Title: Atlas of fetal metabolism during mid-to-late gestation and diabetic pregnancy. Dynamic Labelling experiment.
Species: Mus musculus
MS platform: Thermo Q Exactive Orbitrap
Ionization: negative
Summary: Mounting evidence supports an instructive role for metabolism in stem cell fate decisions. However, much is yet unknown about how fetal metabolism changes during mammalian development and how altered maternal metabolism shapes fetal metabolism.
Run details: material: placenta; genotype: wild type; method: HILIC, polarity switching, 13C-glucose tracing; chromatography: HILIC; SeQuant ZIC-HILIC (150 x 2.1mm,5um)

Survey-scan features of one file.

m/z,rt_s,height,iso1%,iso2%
343.0900,494,1.2e5,-,-
309.0307,494,9.0e4,-,-
520.1426,494,8.7e4,-,-
343.1164,494,7.6e4,-,-
480.1820,494,6.7e4,-,-
316.1141,494,6.2e4,-,-
83.0125,494,5.9e4,-,-
142.0496,494,5.9e4,-,-
303.0227,494,5.8e4,-,-
132.0331,494,5.7e4,-,-
196.0216,494,5.6e4,-,-
174.0458,494,5.5e4,-,-
169.9849,494,5.2e4,-,-
331.0126,494,4.9e4,-,-
284.0380,494,4.6e4,-,-
299.9858,494,4.6e4,-,-
174.0497,494,3.8e4,-,-
173.0917,494,3.5e4,-,-
272.0881,494,3.2e4,-,-
182.0428,494,3.0e4,-,-
283.1042,494,2.9e4,-,-
195.0402,494,2.8e4,-,-
279.0259,494,2.7e4,-,-
169.0606,494,2.7e4,-,-
359.0590,494,2.7e4,-,-
349.1193,494,2.6e4,-,-
278.0040,494,2.4e4,-,-
449.1059,494,2.2e4,-,-
243.0478,494,2.2e4,-,-
313.9805,494,2.0e4,-,-
353.0510,494,1.6e4,-,-
144.9741,494,1.5e4,-,-
108.0442,494,1.4e4,-,-
428.0561,498,1.8e5,-,-
236.0766,498,1.6e5,-,-
194.0035,498,1.1e5,-,-
260.0227,498,7.0e4,-,-
456.1029,498,4.3e4,-,-
268.0853,498,3.9e4,-,-
259.9758,498,3.0e4,-,-
261.0670,498,1.6e4,-,-
209.0292,501,2.2e5,8,-
111.0074,501,2.0e5,-,-
295.0191,501,2.0e5,-,-
217.0819,501,1.1e5,-,-
105.9346,501,4.1e4,-,-
118.9501,501,3.7e4,-,-
244.0324,501,3.6e4,-,-
306.0490,501,2.7e4,-,-
130.9972,501,2.3e4,-,-
136.9608,501,2.2e4,-,-
269.0883,501,2.1e4,-,-
116.9272,504,1.5e5,-,-
308.0979,504,8.7e4,-,-
152.9793,504,2.8e4,-,-
286.0126,504,2.7e4,-,-
144.0289,504,2.6e4,-,-
180.9508,504,2.6e4,-,-
197.9568,504,2.2e4,-,-
144.1097,504,1.9e4,-,-
94.9761,504,1.8e4,-,-
243.0869,504,1.4e4,-,-
194.9047,507,1.9e5,-,-
150.9932,507,1.8e5,-,-
316.0335,507,1.7e5,-,-
224.0224,507,1.5e5,-,-
174.0152,507,1.3e5,-,-
193.0269,507,1.3e5,-,-
302.9955,507,9.0e4,-,-
198.9531,507,8.9e4,-,-
192.9870,507,8.8e4,-,-
232.9237,507,7.3e4,-,-
247.0928,507,6.9e4,-,-
324.9774,507,6.5e4,-,-
211.9989,507,4.8e4,-,-
173.9563,507,4.7e4,-,-
363.9822,507,4.5e4,-,-
146.0268,507,3.8e4,-,-
298.9128,507,3.7e4,-,-
140.9768,507,3.5e4,-,-
280.9022,507,3.4e4,-,-
134.9717,507,2.7e4,-,-
257.9240,507,2.6e4,-,-
320.8947,507,2.5e4,-,-
204.9122,507,2.4e4,-,-
162.0394,507,2.4e4,-,-
215.0661,507,1.7e4,-,-
94.9824,507,1.5e4,-,-
558.0625,511,2.2e5,17,-
122.0234,511,1.1e5,-,-
258.9203,511,1.1e5,-,-
248.9829,511,9.4e4,28,-
212.9616,511,8.4e4,-,-
211.0003,511,8.3e4,-,-
416.0255,511,8.3e4,-,-
166.0134,511,7.6e4,-,-
326.9602,511,6.7e4,-,-
122.9662,511,5.7e4,-,-
206.0458,511,5.7e4,-,-
208.9336,511,5.1e4,-,-
571.0805,511,5.0e4,-,-
276.9309,511,3.8e4,-,-
220.9352,511,3.7e4,-,-
406.9012,511,3.5e4,-,-
155.9456,511,3.4e4,-,-
328.9242,511,3.3e4,-,-
194.9388,511,3.2e4,-,-
84.0441,511,3.1e4,-,-
188.9382,511,2.9e4,-,-
162.9591,511,2.9e4,-,-
174.9535,511,2.9e4,-,-
250.9469,511,2.6e4,-,-
358.8794,511,2.1e4,-,-
156.9428,511,2.0e4,-,-
261.0282,511,1.9e4,-,-
138.9788,511,1.9e4,-,-
138.9401,511,1.2e4,-,-
92.0331,514,1.4e5,-,-
336.8976,514,7.9e4,22,-
175.0235,514,6.3e4,-,-
215.0461,514,4.9e4,-,-
161.0078,514,4.7e4,-,-
366.9915,514,4.6e4,-,-
280.0199,514,2.5e4,-,-
335.9013,514,1.9e4,-,-
253.0130,517,1.4e5,-,-
345.0094,517,1.2e5,-,-
337.0547,517,1.0e5,-,-
746.2824,517,4.2e4,-,-
278.0511,517,3.4e4,-,-
198.9991,517,2.1e4,-,-
188.9849,517,1.8e4,-,-
448.1118,520,2.1e5,-,-
346.0548,520,1.6e5,-,-
229.0820,520,1.4e5,-,-
192.0168,520,1.3e5,-,-
120.9794,520,1.1e5,-,-
73.0281,520,1.1e5,-,-
103.0387,520,9.5e4,-,-
324.9446,520,9.4e4,-,-
327.9839,520,9.0e4,-,-
469.9848,520,8.8e4,-,-
272.0024,520,7.1e4,-,-
313.0435,520,6.6e4,-,-
250.0066,520,6.5e4,-,-
566.1218,520,5.7e4,-,-
406.9571,520,5.0e4,-,-
421.1152,520,4.8e4,-,-
313.0033,520,3.4e4,-,-
443.0971,520,3.3e4,-,-
317.1093,520,2.6e4,-,-
140.9850,520,2.4e4,-,-
78.9655,520,2.2e4,-,-
199.1329,520,1.7e4,-,-
173.0807,520,1.6e4,-,-
611.0888,524,2.1e5,-,-
650.0364,524,1.9e5,-,-
246.9672,524,1.5e5,-,-
710.0465,524,1.4e5,-,-
174.9457,524,1.2e5,-,-
111.0186,524,9.9e4,-,-
242.0426,524,9.5e4,-,-
288.0052,524,9.0e4,-,-
839.1404,524,7.0e4,-,-
136.9900,524,5.5e4,-,-
154.0497,524,1.7e4,-,-
202.0710,527,2.2e5,-,-
313.1705,527,2.1e5,-,-
291.0828,527,1.8e5,-,-
292.0669,527,1.2e5,-,-
214.0475,527,9.8e4,-,-
236.0766,527,8.5e4,-,-
167.9958,527,6.7e4,-,-
351.0143,527,5.2e4,-,-
277.1837,527,5.2e4,-,-
232.1293,527,5.1e4,-,-
461.1587,527,2.5e4,-,-
141.0014,527,2.0e4,-,-
133.9903,527,1.9e4,-,-
134.8636,527,1.7e4,-,-
438.9831,530,2.1e5,-,-
171.0398,530,1.9e5,-,-
201.0369,530,1.9e5,-,-
240.0174,530,1.7e5,-,-
217.0288,530,1.7e5,-,-
212.0224,530,1.5e5,-,-
80.9638,530,1.4e5,-,-
113.0230,530,1.4e5,-,-
179.9959,530,1.4e5,-,-
294.0821,530,1.3e5,-,-
364.0380,530,1.1e5,-,-
341.1077,530,1.1e5,-,-
125.0230,530,1.0e5,-,-
166.0166,530,1.0e5,-,-
265.1473,530,9.6e4,-,-
248.0767,530,9.4e4,-,-
177.0393,530,8.9e4,-,-
221.0112,530,8.5e4,-,-
185.0556,530,8.5e4,-,-
396.1136,530,8.3e4,-,-
284.0075,530,7.5e4,-,-
589.0216,530,7.5e4,-,-
234.0610,530,7.0e4,-,-
220.0816,530,6.6e4,-,-
226.0381,530,6.3e4,-,-
159.0285,530,6.3e4,-,-
141.0178,530,6.3e4,-,-
189.0504,530,5.9e4,-,-
189.0033,530,5.0e4,-,-
329.0545,530,4.9e4,-,-
270.0285,530,4.5e4,-,-
460.1521,530,4.2e4,-,-
210.0067,530,4.2e4,-,-
310.1604,530,3.9e4,-,-
189.1143,530,3.7e4,-,-
291.1994,530,3.6e4,-,-
374.9852,530,3.4e4,-,-
97.0281,530,2.5e4,-,-
126.0546,530,2.4e4,-,-
229.0709,530,2.2e4,-,-
525.9792,530,2.2e4,-,-
305.2146,530,2.2e4,-,-
325.1835,530,2.1e4,-,-
157.0130,530,1.9e4,-,-
448.1689,533,1.4e5,-,-
154.0608,533,1.4e5,-,-
406.0373,533,1.3e5,-,-
140.0042,533,1.3e5,-,-
485.9865,533,1.2e5,-,-
315.0215,533,1.1e5,24,-
160.0238,533,1.0e5,-,-
266.0875,533,1.0e5,-,-
503.1603,533,9.3e4,-,-
306.0757,533,8.6e4,-,-
629.0132,533,8.5e4,-,-
204.0503,533,8.4e4,-,-
373.9426,533,8.2e4,-,-
380.9890,533,7.9e4,-,-
218.9873,533,7.6e4,-,-
138.9788,533,7.4e4,-,-
232.0209,533,6.9e4,-,-
514.0988,533,6.8e4,-,-
306.9884,533,6.7e4,-,-
270.9675,533,6.6e4,-,-
163.0234,533,5.8e4,-,-
297.9624,533,5.4e4,-,-
316.0136,533,5.3e4,-,-
219.9849,533,5.0e4,-,-
404.9597,533,4.5e4,-,-
331.0710,533,4.1e4,-,-
323.0772,533,4.1e4,-,-
264.0370,533,3.6e4,-,-
277.9550,533,2.8e4,-,-
246.0247,533,2.4e4,-,-
126.0018,533,2.3e4,-,-
585.0494,537,2.1e5,-,-
607.0315,537,2.0e5,-,-
467.0897,537,1.9e5,-,-
422.0489,537,1.7e5,-,-
201.0505,537,1.7e5,-,-
241.9591,537,1.7e5,-,-
726.0681,537,1.6e5,-,-
194.9957,537,1.5e5,-,-
318.9858,537,1.5e5,-,-
355.9322,537,1.4e5,-,-
563.0672,537,1.4e5,-,-
464.0045,537,1.4e5,-,-
296.9647,537,8.7e4,-,-
276.0830,537,8.0e4,-,-
407.1061,537,7.3e4,-,-
231.0266,537,6.8e4,-,-
444.9699,537,6.7e4,-,-
322.9862,537,6.4e4,-,-
103.0023,537,5.8e4,-,-
141.0077,537,5.6e4,-,-
362.9787,537,4.9e4,-,-
383.1185,537,4.7e4,-,-
391.9534,537,3.3e4,-,-
359.0070,537,3.3e4,-,-
221.0656,537,3.1e4,-,-
605.1916,537,3.0e4,-,-
425.1287,537,2.7e4,-,-
384.9654,537,2.0e4,-,-
171.0763,537,2.0e4,-,-
161.9924,540,1.6e5,-,-
80.9638,540,1.3e5,-,-
263.9413,540,1.1e5,-,-
180.0030,540,6.8e4,-,-
321.9620,540,4.6e4,-,-
346.9757,540,4.4e4,-,-
399.9388,540,3.4e4,-,-
167.0005,540,3.3e4,-,-
189.0755,540,2.9e4,-,-
215.0663,540,2.6e4,-,-
294.0460,540,2.5e4,-,-
400.9885,543,2.0e5,-,-
261.0067,543,1.9e5,-,-
145.0605,543,1.9e5,-,-
422.9708,543,1.4e5,-,-
308.0841,543,1.3e5,-,-
622.0673,543,1.3e5,-,-
217.0456,543,9.6e4,-,-
246.0723,543,8.0e4,-,-
221.0592,543,7.3e4,-,-
228.0616,543,7.2e4,-,-
201.9851,543,6.5e4,-,-
281.9519,543,5.1e4,-,-
210.9856,543,4.2e4,-,-
267.9573,543,3.2e4,-,-
252.9235,547,2.0e5,-,-
297.9547,547,2.0e5,-,-
357.9465,547,1.9e5,-,-
140.9160,547,1.6e5,-,-
312.8903,547,1.4e5,-,-
208.0275,547,1.3e5,-,-
254.0333,547,1.1e5,-,-
379.9284,547,1.1e5,-,-
279.9442,547,9.9e4,-,-
280.0125,547,9.9e4,-,-
196.8937,547,9.5e4,-,-
377.9206,547,8.1e4,-,-
399.9026,547,5.8e4,-,-
335.9647,547,5.5e4,-,-
371.1119,547,3.3e4,-,-
399.0701,547,3.3e4,-,-
336.9989,547,3.2e4,-,-
156.9348,547,3.0e4,-,-
303.9336,547,2.8e4,-,-
337.9471,547,2.4e4,-,-
292.9227,550,1.9e5,-,-
262.0318,550,1.8e5,18,-
356.9983,550,1.7e5,12,-
334.8787,550,1.6e5,-,-
220.8827,550,1.4e5,-,-
314.8793,550,1.3e5,-,-
158.9240,550,9.1e4,-,-
356.8605,550,8.1e4,-,-
412.8811,550,7.1e4,-,-
341.0870,550,5.4e4,-,-
98.9724,550,4.2e4,-,-
363.0184,550,3.4e4,-,-
454.8374,550,3.4e4,-,-
416.9645,550,3.1e4,-,-
237.9014,550,2.1e4,-,-
105.9345,550,2.0e4,-,-
238.9761,553,1.7e5,-,-
610.1640,553,1.5e5,-,-
118.0123,553,1.4e5,-,-
316.9532,553,1.3e5,-,-
336.8865,553,1.3e5,-,-
252.9723,553,1.0e5,-,-
264.0718,553,9.1e4,-,-
378.9801,553,7.9e4,-,-
298.0453,553,6.7e4,-,-
254.9358,553,6.2e4,-,-
318.8757,553,5.6e4,-,-
434.8626,553,5.0e4,-,-
272.9467,553,4.8e4,-,-
166.9738,553,3.7e4,-,-
90.0264,553,3.7e4,-,-
476.9566,553,3.5e4,-,-
232.9012,553,3.3e4,-,-
436.8263,553,2.7e4,-,-
315.9569,553,2.4e4,-,-
352.8601,553,2.3e4,-,-
525.9913,553,1.9e4,-,-
340.8753,553,1.8e4,-,-
173.0807,553,1.5e4,-,-
133.0087,556,2.1e5,-,-
133.0076,556,2.1e5,-,-
782.1421,556,1.8e5,34,-
72.9917,556,9.4e4,-,-
220.8988,556,7.7e4,-,-
238.9096,556,7.1e4,-,-
392.9415,556,6.8e4,-,-
313.9682,556,6.5e4,-,-
276.8945,556,6.4e4,-,-
387.1164,556,6.2e4,-,-
133.0063,556,6.2e4,-,-
133.0047,556,3.7e4,-,-
125.8989,556,2.8e4,-,-
456.8445,556,2.5e4,-,-
294.9044,556,2.4e4,-,-
138.9862,556,1.9e4,-,-
121.0394,556,1.6e4,-,-
228.0691,556,1.6e4,-,-
118.9502,560,9.4e4,-,-
203.0662,560,9.0e4,-,-
279.5658,560,7.9e4,-,-
235.9906,560,7.3e4,-,-
136.9608,560,6.1e4,-,-
260.8917,560,5.1e4,-,-
565.0102,560,4.4e4,-,-
349.0208,560,4.3e4,-,-
396.8529,560,3.4e4,-,-
428.0144,560,3.1e4,-,-
358.8861,560,2.5e4,-,-
238.9939,560,2.1e4,-,-
476.8188,560,1.8e4,-,-
261.0673,560,1.5e4,-,-
